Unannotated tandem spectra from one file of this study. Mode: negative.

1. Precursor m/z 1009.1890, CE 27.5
strong (>30%): 271.0251 316.0226 533.0942
medium (5-30%): 151.0038 178.9987 214.0272 259.0255 270.0178 287.0200 300.0273 317.0268 475.0892 534.0972
weak (<5%): 242.0226 243.0305 301.0349

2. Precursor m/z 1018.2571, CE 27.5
strong (>30%): 117.0349 132.0219 145.0298 160.0168 161.0203 175.0403
medium (5-30%): 118.0383 119.0504 133.0246 134.0376 146.0331 162.0215 163.0405 176.0436 177.0452 193.0508 809.2298 841.2472 842.2507 955.2670
weak (<5%): 147.0354 956.2734

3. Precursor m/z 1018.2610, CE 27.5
strong (>30%): 117.0348 145.0297
medium (5-30%): 119.0505 163.0402 809.2308 955.2675 956.2701
weak (<5%): 146.0330 160.0167 175.0403 810.2349

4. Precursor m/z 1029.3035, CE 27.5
strong (>30%): 117.0348 145.0297
medium (5-30%): 119.0504 163.0403 865.2561 999.2932 1011.2939

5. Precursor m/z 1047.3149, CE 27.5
strong (>30%): 117.0348 145.0297 851.2413
medium (5-30%): 119.0504 150.0325 163.0402 175.0401 705.2032 852.2422
weak (<5%): 160.0167 161.0246 165.0559 405.1077

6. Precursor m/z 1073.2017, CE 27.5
strong (>30%): 116.9287
medium (5-30%): 99.9259
weak (<5%): 117.9288

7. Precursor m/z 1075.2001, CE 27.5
strong (>30%): 151.0039 301.0356 599.1050
medium (5-30%): 107.0141 121.0297 178.9988 302.0390 600.1085

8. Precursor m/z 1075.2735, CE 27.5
strong (>30%): 88.9881 116.9287
medium (5-30%): 99.9259 117.9289 118.9264 145.0299 985.2767
weak (<5%): 117.0346

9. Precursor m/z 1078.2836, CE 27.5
strong (>30%): 117.0348 132.0218 145.0297 160.0167 175.0401 839.2411 1015.2882
medium (5-30%): 88.9880 119.0505 134.0376 161.0245 193.0506 693.2012 821.2283 840.2484 869.2504 1016.2900
weak (<5%): 133.0303 176.0437

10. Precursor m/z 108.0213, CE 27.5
strong (>30%): 108.0219
weak (<5%): 51.9728 80.0509 81.0346

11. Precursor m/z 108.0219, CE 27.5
strong (>30%): 108.0219
medium (5-30%): 69.1025

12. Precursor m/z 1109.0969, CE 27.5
strong (>30%): 300.9992
medium (5-30%): 95.0140 164.9831 229.0144 245.0095 257.0094 273.0044 275.0199 299.9913 302.0027 935.0809 973.0596
weak (<5%): 185.0246 201.0196 463.0521 933.0650 1049.0776

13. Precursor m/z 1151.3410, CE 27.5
strong (>30%): 117.0348 145.0297
medium (5-30%): 119.0504 163.0403 809.2305 955.2671 956.2694
weak (<5%): 1151.3405

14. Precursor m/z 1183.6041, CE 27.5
strong (>30%): 271.0250 300.0277 505.0993
medium (5-30%): 243.0299 254.0221 255.0298 272.0293 301.0344 506.1024
weak (<5%): 151.0039 226.0274

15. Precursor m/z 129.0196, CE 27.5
strong (>30%): 57.0345 64.6241 68.6612 69.8654 70.3847 84.1312 88.2927 108.2003

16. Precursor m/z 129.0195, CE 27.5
strong (>30%): 52.7865 57.0344 69.5068 70.4184 72.3269 72.5593 85.0293 98.2245
medium (5-30%): 55.2050

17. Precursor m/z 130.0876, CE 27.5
strong (>30%): 130.0876
medium (5-30%): 69.4052 69.4093
weak (<5%): 58.9800 85.0297 126.2533

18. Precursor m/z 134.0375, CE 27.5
strong (>30%): 134.0383
medium (5-30%): 65.9742 107.0365 107.0506 119.8699

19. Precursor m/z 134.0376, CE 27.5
strong (>30%): 134.0378
medium (5-30%): 106.0425 107.0366
weak (<5%): 92.0256 109.0075

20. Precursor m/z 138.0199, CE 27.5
strong (>30%): 108.0219 138.0199
weak (<5%): 109.0251

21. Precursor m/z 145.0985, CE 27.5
strong (>30%): 145.0985
weak (<5%): 51.4512 60.4320 67.5060 69.7881 69.7919 70.1343 89.7477 97.0771

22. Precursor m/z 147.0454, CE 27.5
strong (>30%): 119.0504 147.0453
medium (5-30%): 50.2511 53.7456 68.3034 71.2706 72.9128 116.6197

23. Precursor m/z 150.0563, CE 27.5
strong (>30%): 108.0457
weak (<5%): 109.0490

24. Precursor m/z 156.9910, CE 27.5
strong (>30%): 59.0139

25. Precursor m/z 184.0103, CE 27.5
strong (>30%): 140.0207 184.0101
medium (5-30%): 59.0139 141.9995

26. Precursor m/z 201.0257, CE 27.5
strong (>30%): 59.0139
medium (5-30%): 157.0358 201.0256

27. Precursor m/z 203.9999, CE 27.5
strong (>30%): 59.0139 61.9884
medium (5-30%): 60.0172 61.0181

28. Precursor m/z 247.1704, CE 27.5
strong (>30%): 247.1704
weak (<5%): 68.9950 220.1697

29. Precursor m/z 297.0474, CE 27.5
strong (>30%): 149.0096 297.0472
medium (5-30%): 74.9907 89.0428 183.0125 223.0286 264.9846 281.0149
weak (<5%): 93.0017 254.8849 282.9953

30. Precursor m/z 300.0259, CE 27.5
strong (>30%): 255.0300 271.0249 300.0275
medium (5-30%): 199.0401 227.0351 243.0299 272.0291
weak (<5%): 107.0140 108.0219 148.0169 151.0039 215.0353

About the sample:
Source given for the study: Persicaria chinensis
Acquired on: Q Exactive
Title: Reference metabolome of Persicaria chinensis, several tissues, redundant spectra removed
